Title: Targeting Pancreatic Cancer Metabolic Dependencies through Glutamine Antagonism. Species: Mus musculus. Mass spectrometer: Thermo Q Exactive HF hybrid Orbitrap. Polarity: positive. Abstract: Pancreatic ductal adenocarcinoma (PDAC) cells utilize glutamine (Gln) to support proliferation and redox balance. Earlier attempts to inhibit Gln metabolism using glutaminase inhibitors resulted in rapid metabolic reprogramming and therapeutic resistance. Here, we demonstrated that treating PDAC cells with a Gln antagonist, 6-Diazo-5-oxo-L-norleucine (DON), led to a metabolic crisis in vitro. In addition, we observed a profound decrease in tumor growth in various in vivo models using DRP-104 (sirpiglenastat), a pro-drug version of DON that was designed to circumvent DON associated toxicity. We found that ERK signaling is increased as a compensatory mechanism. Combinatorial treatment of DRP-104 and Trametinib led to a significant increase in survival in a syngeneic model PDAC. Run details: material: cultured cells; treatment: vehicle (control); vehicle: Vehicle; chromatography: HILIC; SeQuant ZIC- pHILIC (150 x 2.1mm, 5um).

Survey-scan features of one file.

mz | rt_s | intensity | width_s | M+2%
425.043 | 712 | 1.4e5 | 29 | -
78.013 | 712 | 1.4e5 | 8 | -
212.040 | 712 | 1.3e5 | 7 | -
120.045 | 712 | 1.2e5 | 13 | -
101.060 | 712 | 7.1e4 | 13 | -
472.156 | 712 | 6.5e4 | 13 | -
492.240 | 712 | 6.1e4 | 15 | -
78.000 | 712 | 5.2e4 | 20 | -
202.070 | 712 | 5.0e4 | 13 | -
128.071 | 712 | 4.1e4 | 31 | -
315.157 | 712 | 4.1e4 | 8 | -
156.964 | 712 | 3.5e4 | 5 | -
190.082 | 712 | 3.5e4 | 7 | -
85.042 | 713 | 2.3e5 | 10 | -
212.152 | 713 | 1.8e5 | 5 | -
153.071 | 713 | 1.4e5 | 10 | -
88.058 | 713 | 1.0e5 | 12 | -
113.000 | 713 | 7.1e4 | 12 | -
80.050 | 713 | 6.8e4 | 35 | -
249.107 | 713 | 4.7e4 | 9 | -
147.634 | 713 | 4.5e4 | 9 | -
160.181 | 713 | 4.2e4 | 33 | -
212.065 | 713 | 4.1e4 | 7 | -
198.038 | 713 | 3.5e4 | 9 | -
770.603 | 713 | 3.5e4 | 50 | -
121.912 | 715 | 1.8e5 | 5 | -
78.035 | 715 | 1.4e5 | 8 | -
121.934 | 715 | 1.4e5 | 10 | -
78.024 | 715 | 1.2e5 | 16 | -
267.097 | 715 | 1.1e5 | 14 | -
131.034 | 715 | 9.3e4 | 12 | -
78.046 | 715 | 7.7e4 | 12 | -
79.042 | 715 | 4.0e4 | 17 | -
175.119 | 715 | 4.0e4 | 8 | -
78.012 | 716 | 1.4e5 | 5 | -
487.651 | 716 | 1.1e5 | 9 | -
121.910 | 716 | 1.0e5 | 5 | -
301.186 | 716 | 5.8e4 | 17 | -
121.922 | 716 | 4.9e4 | 35 | -
378.014 | 716 | 4.8e4 | 5 | -
129.066 | 716 | 4.2e4 | 9 | -
779.271 | 716 | 4.1e4 | 15 | -
183.982 | 717 | 1.5e5 | 9 | -
78.035 | 717 | 1.3e5 | 6 | -
228.196 | 717 | 6.7e4 | 12 | -
375.089 | 717 | 6.6e4 | 9 | -
353.107 | 717 | 5.6e4 | 6 | -
376.175 | 717 | 3.9e4 | 14 | -
367.087 | 717 | 3.7e4 | 6 | -
121.891 | 718 | 1.8e5 | 13 | -
423.181 | 718 | 1.3e5 | 22 | -
491.156 | 718 | 6.5e4 | 28 | -
535.119 | 718 | 5.1e4 | 10 | -
596.982 | 718 | 4.5e4 | 10 | -
212.150 | 720 | 2.1e5 | 36 | -
284.032 | 720 | 2.0e5 | 20 | -
417.142 | 720 | 1.9e5 | 11 | -
513.137 | 720 | 1.5e5 | 17 | -
445.163 | 720 | 8.1e4 | 16 | -
121.884 | 720 | 7.0e4 | 7 | -
138.055 | 720 | 6.4e4 | 23 | -
831.031 | 720 | 3.8e4 | 10 | -
300.006 | 720 | 3.7e4 | 15 | -
345.104 | 721 | 2.3e5 | 14 | -
121.912 | 721 | 2.2e5 | 13 | -
78.035 | 721 | 1.7e5 | 15 | -
121.935 | 721 | 1.6e5 | 16 | -
184.663 | 722 | 1.4e5 | 13 | -
183.486 | 722 | 1.3e5 | 19 | -
172.116 | 722 | 8.0e4 | 16 | -
121.920 | 722 | 7.5e4 | 19 | -
449.087 | 722 | 7.1e4 | 7 | -
118.086 | 722 | 6.5e4 | 6 | -
101.035 | 722 | 5.8e4 | 15 | -
184.138 | 722 | 4.6e4 | 28 | -
216.736 | 722 | 4.2e4 | 23 | -
80.974 | 722 | 4.0e4 | 16 | -
173.165 | 722 | 4.0e4 | 53 | -
190.107 | 722 | 3.8e4 | 18 | -
104.107 | 724 | 2.4e5 | 24 | -
121.891 | 724 | 2.2e5 | 12 | -
389.120 | 724 | 2.0e5 | 13 | -
166.026 | 724 | 9.2e4 | 22 | -
207.059 | 724 | 8.9e4 | 26 | -
473.137 | 724 | 8.2e4 | 26 | -
138.055 | 724 | 8.1e4 | 9 | -
184.250 | 724 | 7.8e4 | 16 | -
345.126 | 724 | 6.6e4 | 15 | -
121.869 | 724 | 6.3e4 | 14 | -
121.923 | 724 | 6.2e4 | 26 | -
246.079 | 724 | 4.8e4 | 25 | -
487.835 | 724 | 4.7e4 | 10 | -
171.138 | 724 | 4.6e4 | 34 | -
170.118 | 724 | 4.1e4 | 19 | -
187.107 | 724 | 3.8e4 | 54 | -
183.984 | 725 | 2.3e5 | 10 | -
285.119 | 725 | 2.0e5 | 17 | -
183.532 | 725 | 2.0e5 | 10 | -
78.013 | 725 | 1.9e5 | 8 | -
184.048 | 725 | 1.8e5 | 17 | -
184.617 | 725 | 1.8e5 | 10 | -
78.024 | 725 | 1.6e5 | 9 | -
184.666 | 725 | 1.5e5 | 16 | -
184.035 | 725 | 1.2e5 | 11 | -
399.128 | 725 | 8.6e4 | 11 | -
78.002 | 725 | 7.9e4 | 13 | -
202.977 | 725 | 7.2e4 | 38 | -
361.074 | 725 | 6.9e4 | 11 | -
121.958 | 725 | 6.6e4 | 26 | -
329.004 | 725 | 6.6e4 | 69 | -
301.126 | 725 | 6.1e4 | 10 | -
71.073 | 725 | 4.6e4 | 19 | -
193.134 | 725 | 4.3e4 | 6 | -
261.973 | 725 | 3.6e4 | 14 | -
121.913 | 727 | 2.4e5 | 14 | -
121.936 | 727 | 2.0e5 | 9 | -
238.045 | 727 | 2.0e5 | 13 | -
194.084 | 727 | 1.6e5 | 69 | -
310.112 | 727 | 1.5e5 | 13 | -
138.058 | 727 | 9.8e4 | 10 | -
323.144 | 727 | 9.5e4 | 11 | -
172.116 | 727 | 9.1e4 | 10 | -
78.047 | 727 | 8.8e4 | 19 | -
178.008 | 727 | 8.5e4 | 13 | -
421.109 | 727 | 6.9e4 | 11 | -
77.028 | 727 | 6.4e4 | 11 | -
335.063 | 727 | 5.2e4 | 19 | -
211.983 | 727 | 4.9e4 | 25 | -
228.232 | 727 | 4.6e4 | 80 | -
78.013 | 728 | 2.1e5 | 7 | -
78.036 | 728 | 2.0e5 | 7 | -
183.312 | 728 | 1.6e5 | 15 | -
184.839 | 728 | 1.4e5 | 20 | -
264.054 | 728 | 1.2e5 | 38 | -
168.069 | 728 | 1.1e5 | 11 | -
88.076 | 728 | 9.8e4 | 32 | -
78.002 | 728 | 8.5e4 | 15 | -
292.102 | 728 | 7.4e4 | 16 | -
220.081 | 728 | 6.8e4 | 17 | -
121.869 | 728 | 6.3e4 | 13 | -
121.045 | 728 | 6.1e4 | 13 | -
213.123 | 728 | 5.6e4 | 142 | -
487.479 | 728 | 4.7e4 | 24 | -
195.122 | 728 | 4.5e4 | 43 | -
166.086 | 728 | 4.0e4 | 16 | -
213.041 | 728 | 4.0e4 | 23 | -
183.483 | 730 | 2.3e5 | 14 | -
183.982 | 730 | 1.9e5 | 16 | -
184.099 | 730 | 1.8e5 | 9 | -
116.034 | 730 | 1.2e5 | 13 | -
74.024 | 730 | 9.8e4 | 13 | -
183.315 | 730 | 9.7e4 | 10 | -
184.837 | 730 | 9.5e4 | 10 | -
198.052 | 730 | 7.7e4 | 14 | -
748.617 | 730 | 5.7e4 | 70 | -
78.003 | 730 | 5.5e4 | 15 | -
78.048 | 730 | 5.3e4 | 24 | -
355.287 | 730 | 5.2e4 | 32 | -
172.133 | 730 | 3.6e4 | 22 | -
184.163 | 731 | 2.4e5 | 19 | -
121.914 | 731 | 2.2e5 | 8 | -
78.014 | 731 | 1.5e5 | 7 | -
204.087 | 731 | 1.5e5 | 15 | -
78.025 | 731 | 1.4e5 | 13 | -
158.154 | 731 | 1.1e5 | 69 | -
276.166 | 731 | 9.9e4 | 17 | -
743.143 | 731 | 9.2e4 | 16 | -
183.896 | 731 | 7.3e4 | 21 | -
198.124 | 731 | 5.1e4 | 38 | -
347.084 | 731 | 4.3e4 | 17 | -
83.061 | 732 | 2.2e5 | 16 | -
340.027 | 732 | 2.1e5 | 35 | -
582.059 | 732 | 2.1e5 | 16 | -
331.110 | 732 | 1.8e5 | 14 | -
78.037 | 732 | 1.7e5 | 8 | -
121.937 | 732 | 1.5e5 | 14 | -
212.152 | 732 | 1.2e5 | 13 | -
487.664 | 732 | 1.0e5 | 23 | -
348.069 | 732 | 9.4e4 | 15 | -
86.065 | 732 | 7.5e4 | 10 | -
78.002 | 732 | 6.7e4 | 5 | -
212.206 | 732 | 5.7e4 | 59 | -
87.100 | 732 | 5.2e4 | 27 | -
121.925 | 732 | 4.9e4 | 40 | -
487.840 | 732 | 4.0e4 | 23 | -
689.047 | 732 | 3.6e4 | 11 | -
264.047 | 734 | 2.0e5 | 31 | -
78.025 | 734 | 1.3e5 | 12 | -
479.244 | 734 | 8.0e4 | 16 | -
771.164 | 734 | 7.2e4 | 16 | -
212.828 | 734 | 6.0e4 | 38 | -
211.365 | 734 | 5.8e4 | 59 | -
166.063 | 734 | 5.7e4 | 23 | -
100.076 | 734 | 5.7e4 | 58 | -
121.870 | 734 | 4.9e4 | 22 | -
765.125 | 734 | 4.9e4 | 15 | -
194.118 | 734 | 4.7e4 | 8 | -
214.180 | 734 | 3.8e4 | 22 | -
121.915 | 735 | 1.8e5 | 24 | -
103.956 | 735 | 1.3e5 | 43 | -
